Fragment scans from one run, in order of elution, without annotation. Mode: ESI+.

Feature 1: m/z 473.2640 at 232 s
Major (above 10% of base peak): 357.2141 413.1626 415.0026 417.2718 437.2903 455.3966 465.1490
Minor (below 10%): 127.0296 291.1096 332.8551 361.2816 371.3848 396.3493 398.0708 412.4937 415.6558 433.1226 457.3204

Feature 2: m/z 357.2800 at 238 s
Major (above 10% of base peak): 85.0320 135.1107 161.0442 175.0942 189.1882 201.1516 203.2130 221.1044 229.2273 235.1252 243.2517 247.2298 261.1711 275.1438 297.2068 298.1956 321.3138 339.2456

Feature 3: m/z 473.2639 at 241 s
Major (above 10% of base peak): 357.2268 361.2398 388.0225 413.2524 415.1262 417.2106 437.4070
Minor (below 10%): 303.3183 311.2410 315.2590 318.6548 343.1417 371.2128 379.2830 411.0937 427.4060 454.7801 456.2167

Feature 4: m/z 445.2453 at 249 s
Major (above 10% of base peak): 386.9843 427.2712 428.0062 429.1025
Minor (below 10%): 303.1104 341.0677 361.8443 363.0258 382.0941 385.1291 389.1841 401.1349 402.1404 403.0379 408.6821 409.3930 417.4219 436.7655

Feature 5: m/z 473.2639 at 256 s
Major (above 10% of base peak): 413.2971 415.2316 417.2490 428.9410 437.2975 446.9280 455.4037 456.2850
Minor (below 10%): 341.1776 357.2464 371.1525 385.3254 388.1501 391.3442 431.9227 452.9274 454.3293 464.9645

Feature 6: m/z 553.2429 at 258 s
Major (above 10% of base peak): 493.1587 495.2638 535.1930
Minor (below 10%): 315.2368 319.0753 397.1737 469.0935 471.1625 490.4057 494.1815 496.2038 511.4364 512.9634 514.9956 517.0739

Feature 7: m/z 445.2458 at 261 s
Major (above 10% of base peak): 385.1366 387.0927 427.3391 428.3378 429.1524 437.0915
Minor (below 10%): 179.1721 195.1137 283.2757 309.0445 333.0677 341.1077 342.9707 360.9245 363.1194 401.2905 409.3096 410.3235

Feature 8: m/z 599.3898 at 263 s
Major (above 10% of base peak): 184.1207 216.0367 298.1290 302.1936 385.2797 459.2396 467.3284 499.2876
Minor (below 10%): 159.0177 166.1383 202.0652 242.1720 416.2780 424.3303 500.2154 539.1441 541.2689 581.1169

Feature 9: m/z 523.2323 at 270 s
Major (above 10% of base peak): 306.1296 371.2865 385.2689 435.2144 438.0310 438.8366 441.0834 463.1688 464.5258 465.2305 466.2770 467.0208 479.0490 481.6682 487.2779 497.0102 504.8589 517.3906

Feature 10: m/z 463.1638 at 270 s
Major (above 10% of base peak): 275.0077 351.0387 407.1010 463.1632
Minor (below 10%): 128.9533 147.1168 177.0308 184.0734 375.0768

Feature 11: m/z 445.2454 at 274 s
Major (above 10% of base peak): 384.9430 387.0397 409.3817 427.2488 428.9931 436.6948
Minor (below 10%): 129.0275 161.8989 281.2525 286.7584 341.0466 363.1848 370.9157 381.3687 383.1466 383.9831 399.3586 401.2962

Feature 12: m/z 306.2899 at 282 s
Major (above 10% of base peak): 154.0842 221.0181 265.1853 288.1799 289.1824
Minor (below 10%): 123.9826 125.1467 129.0279 189.9685 207.0223 226.1807 235.0761 246.2749 248.1782 248.9084 270.1281 274.2056

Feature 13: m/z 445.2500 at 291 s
Major (above 10% of base peak): 363.0205 385.2218 409.3134 427.3407 429.0132 436.9250
Minor (below 10%): 289.0930 344.0638 349.7770 359.3875 360.1570 361.0363 382.1121 387.2018 401.1172 402.2602 417.4889 445.2511

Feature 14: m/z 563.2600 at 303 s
Major (above 10% of base peak): 428.2117 478.1649 503.5469 505.1915 507.1783 519.0828 536.9045 544.4346 545.3173 546.2229 563.2555
Minor (below 10%): 264.7668 502.8485 504.4637 527.0975 528.0419 538.2903 541.4729

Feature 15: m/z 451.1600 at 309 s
Major (above 10% of base peak): 387.2101 395.1247 433.1597
Minor (below 10%): 331.2377 369.0911 393.1135

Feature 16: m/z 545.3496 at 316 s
Major (above 10% of base peak): 245.1129 405.1583 419.1949 438.9975 460.1267 461.0352 463.2225 481.5724 485.1112 486.4563 487.1610 488.2111 489.2607 501.0420 504.1219 509.4292 527.3033 528.5252

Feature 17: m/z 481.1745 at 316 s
Major (above 10% of base peak): 195.0415 369.0497 369.1816 425.1121 481.1738
Minor (below 10%): 165.0310 181.0260 189.0313 245.0934 283.1088 313.1197

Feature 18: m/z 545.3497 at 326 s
Major (above 10% of base peak): 295.7404 345.1969 371.1070 375.1911 457.0673 460.1352 461.0032 462.9778 464.1281 469.4632 473.1808 485.1950 486.7420 487.4056 490.9498 500.8082 519.1281 527.2850

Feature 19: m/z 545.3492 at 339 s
Major (above 10% of base peak): 184.1053 345.0977 373.1722 377.2502 413.2663 433.2216 459.9247 461.0592 474.6940 485.1237 486.3154 487.0855 501.0794 505.0556 526.5751 527.3169 528.0909 536.1045

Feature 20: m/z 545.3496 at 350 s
Major (above 10% of base peak): 184.0793 345.1843 377.2677 469.1044 471.3156 473.3976 485.1673 486.0597 487.1805 500.9987 503.2175 518.9681 526.3640 527.3423
Minor (below 10%): 385.2148 430.2256 510.3669 525.4326

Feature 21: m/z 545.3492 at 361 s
Major (above 10% of base peak): 184.1336 186.1042 375.3563 469.2764 486.1710 487.3112 501.0945 526.3818 527.4229 528.2269
Minor (below 10%): 218.9552 373.2186 383.1839 463.3554 475.3622 503.2310 509.1285 524.4102

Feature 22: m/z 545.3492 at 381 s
Major (above 10% of base peak): 184.0666 185.0324 487.3279 527.3857
Minor (below 10%): 185.8178 255.1214 345.2140 371.3376 387.3002 415.3179 460.1819 463.1192 485.0182 486.5732 501.2330 528.2745

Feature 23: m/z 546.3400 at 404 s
Major (above 10% of base peak): 104.1068 105.1101 184.0733 185.0770 186.0777 546.3445
Minor (below 10%): 124.9998 167.9799 485.2036 528.3365

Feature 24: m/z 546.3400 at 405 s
Major (above 10% of base peak): 184.0375 185.0559 527.3876 528.3732 529.3830
Minor (below 10%): 186.0748 526.4311

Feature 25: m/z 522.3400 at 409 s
Major (above 10% of base peak): 184.0132 184.9993 503.3231 504.2711
Minor (below 10%): 186.0012 502.2789

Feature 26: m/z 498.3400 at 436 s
Major (above 10% of base peak): 184.0731 185.0768 186.0775
Minor (below 10%): 104.1067 480.3349 498.3468

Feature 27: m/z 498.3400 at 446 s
Major (above 10% of base peak): 104.1068 105.1100 184.0732 185.0769 186.0776 498.3455
Minor (below 10%): 479.3321 480.3351

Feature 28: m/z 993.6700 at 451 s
Major (above 10% of base peak): 104.1067 105.1100 184.0732 185.0768 479.3323 496.3395 497.3427 498.3452
Minor (below 10%): 186.0775 258.1099 478.3288 480.3344

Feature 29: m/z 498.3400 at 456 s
Major (above 10% of base peak): 104.1067 105.1100 184.0732 185.0768 186.0776 498.3453
Minor (below 10%): 479.3324 480.3340

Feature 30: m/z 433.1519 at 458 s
Major (above 10% of base peak): 215.0514 245.0653 279.0505 320.9705 335.1243 377.0262 415.3294
Minor (below 10%): 159.0322 223.0780 227.0204 271.2273 322.9851 375.2701 377.9058

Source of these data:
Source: Homo sapiens
MS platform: LTQ Velos ETD
Method: LC-MS/MS lipidomics positive mode
Clinical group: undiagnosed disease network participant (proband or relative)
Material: blood plasma
Study: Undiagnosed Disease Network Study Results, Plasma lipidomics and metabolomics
